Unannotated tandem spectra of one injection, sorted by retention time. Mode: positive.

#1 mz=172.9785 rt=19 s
74.952[84],
84.962[999],
85.964[67],
86.992[55],
89.908[85],
90.907[50],
90.946[84],
99.004[61],
102.970[63],
108.961[114],
110.011[77],
113.965[125],
114.973[43],
116.972[71],
119.953[47],
122.972[43],
123.946[51],
128.953[47],
131.973[103],
136.954[64],
154.965[50],
166.967[50]

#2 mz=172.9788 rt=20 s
76.959[82],
84.961[999],
86.100[69],
86.993[94],
91.955[142],
97.028[69],
102.971[187],
103.953[73],
105.938[98],
106.937[78],
108.960[82],
113.959[73],
114.972[181],
118.944[268],
120.948[80],
120.979[105],
124.972[94],
125.961[160],
128.952[73],
136.958[105],
146.962[142],
164.972[98]

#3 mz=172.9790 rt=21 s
74.955[237],
77.009[86],
84.962[999],
86.967[80],
91.957[209],
97.970[181],
101.942[114],
102.973[163],
105.935[114],
114.970[123],
117.936[98],
125.961[98],
128.952[274],
130.945[209],
131.087[105],
137.956[89],
138.995[212],
146.962[191],
148.958[154],
154.968[126],
158.009[120],
170.124[114]

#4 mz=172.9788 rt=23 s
74.956[117],
84.960[999],
85.951[159],
86.098[98],
86.953[145],
90.950[294],
102.969[173],
104.968[149],
105.937[117],
107.949[121],
108.961[210],
120.957[103],
125.966[135],
126.927[159],
127.008[149],
128.953[327],
129.074[215],
130.965[126],
146.962[103],
154.943[257],
155.112[168],
159.028[84]

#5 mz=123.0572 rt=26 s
78.037[160],
80.051[934],
89.040[42],
96.043[155],
99.952[32],
106.030[55],
123.057[999]

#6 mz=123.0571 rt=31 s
78.037[157],
80.051[839],
96.046[486],
98.993[97],
123.057[999]

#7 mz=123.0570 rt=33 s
78.033[43],
79.046[39],
80.053[932],
88.994[49],
96.051[137],
105.044[35],
106.034[98],
111.032[46],
123.058[999]

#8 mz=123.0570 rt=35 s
80.051[999],
96.046[117],
97.011[42],
116.018[61],
123.056[600]

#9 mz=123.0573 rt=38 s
78.033[156],
80.052[655],
94.068[72],
96.046[182],
123.057[999]

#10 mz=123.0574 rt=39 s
78.034[154],
80.051[922],
96.046[101],
97.049[55],
123.056[999]

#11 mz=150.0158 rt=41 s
80.993[204],
84.961[999],
90.951[111],
94.065[128],
96.052[97],
97.009[77],
99.002[82],
102.972[148],
105.042[114],
108.916[224],
112.032[114],
117.948[119],
118.986[131],
119.954[94],
120.986[119],
122.019[68],
123.026[79],
143.978[125],
145.013[79]

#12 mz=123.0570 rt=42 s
80.050[607],
96.047[373],
97.026[55],
123.057[999]

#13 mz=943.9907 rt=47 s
121.026[91],
394.846[76],
418.846[48],
430.313[91],
512.451[88],
525.289[73],
558.741[88],
641.262[54],
678.634[118],
688.660[73],
708.828[64],
783.966[106],
929.744[97],
943.995[999]

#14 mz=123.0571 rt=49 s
78.032[50],
80.052[749],
81.058[46],
95.057[80],
96.044[165],
123.057[999]

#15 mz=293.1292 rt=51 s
84.962[999],
85.019[84],
87.954[76],
95.091[96],
102.973[264],
117.973[84],
118.918[74],
124.069[132],
136.977[79],
140.142[71],
153.016[68],
161.048[172],
168.985[96],
179.058[129],
189.027[79],
189.044[101],
203.941[74],
205.019[79],
205.972[89],
207.056[320],
224.052[68],
229.946[117]

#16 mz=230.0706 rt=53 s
81.070[149],
84.962[999],
87.959[185],
97.101[131],
98.973[312],
102.972[371],
113.968[190],
118.946[140],
121.986[118],
129.948[158],
145.960[185],
149.095[172],
151.028[145],
172.992[131],
190.771[185],
190.941[108],
190.963[154],
201.031[140],
205.012[190],
207.056[321],
219.056[104],
221.033[154]

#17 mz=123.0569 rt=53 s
78.035[178],
80.050[640],
81.056[54],
96.047[153],
123.057[999]

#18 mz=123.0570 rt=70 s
78.036[64],
80.052[999],
96.047[202],
123.058[825]

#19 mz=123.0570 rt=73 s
78.037[97],
80.052[999],
96.047[234],
106.034[60],
123.057[581]

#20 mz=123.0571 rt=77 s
78.035[106],
80.052[861],
96.045[197],
123.057[999]

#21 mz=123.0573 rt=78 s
78.037[73],
80.053[855],
91.957[76],
96.047[582],
123.056[999]

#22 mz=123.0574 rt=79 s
78.036[170],
80.052[551],
96.045[84],
99.004[35],
123.057[999]

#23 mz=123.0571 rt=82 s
78.035[115],
80.052[598],
81.070[42],
96.044[96],
123.057[999]

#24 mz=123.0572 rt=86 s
80.052[524],
80.994[75],
81.037[46],
95.092[73],
96.048[293],
105.045[61],
106.055[40],
123.057[999]

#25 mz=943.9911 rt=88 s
171.114[68],
392.022[64],
407.447[122],
517.844[163],
583.835[95],
622.647[54],
623.448[98],
641.007[95],
660.737[98],
722.637[64],
843.907[61],
863.759[54],
891.582[81],
923.973[75],
943.993[999]

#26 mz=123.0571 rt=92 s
78.036[118],
80.051[866],
96.045[155],
123.058[999]

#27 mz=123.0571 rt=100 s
78.039[107],
80.051[999],
80.108[39],
96.046[172],
123.057[950]

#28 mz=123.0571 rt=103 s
78.035[55],
80.052[699],
88.997[55],
96.047[422],
123.058[999]

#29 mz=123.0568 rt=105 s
78.035[234],
80.051[771],
96.047[480],
106.030[51],
123.057[999]

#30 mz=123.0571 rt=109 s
78.034[170],
79.053[51],
80.011[51],
80.052[609],
81.046[30],
96.045[325],
96.068[59],
123.057[999]

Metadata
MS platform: maXis
Run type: blank
Study: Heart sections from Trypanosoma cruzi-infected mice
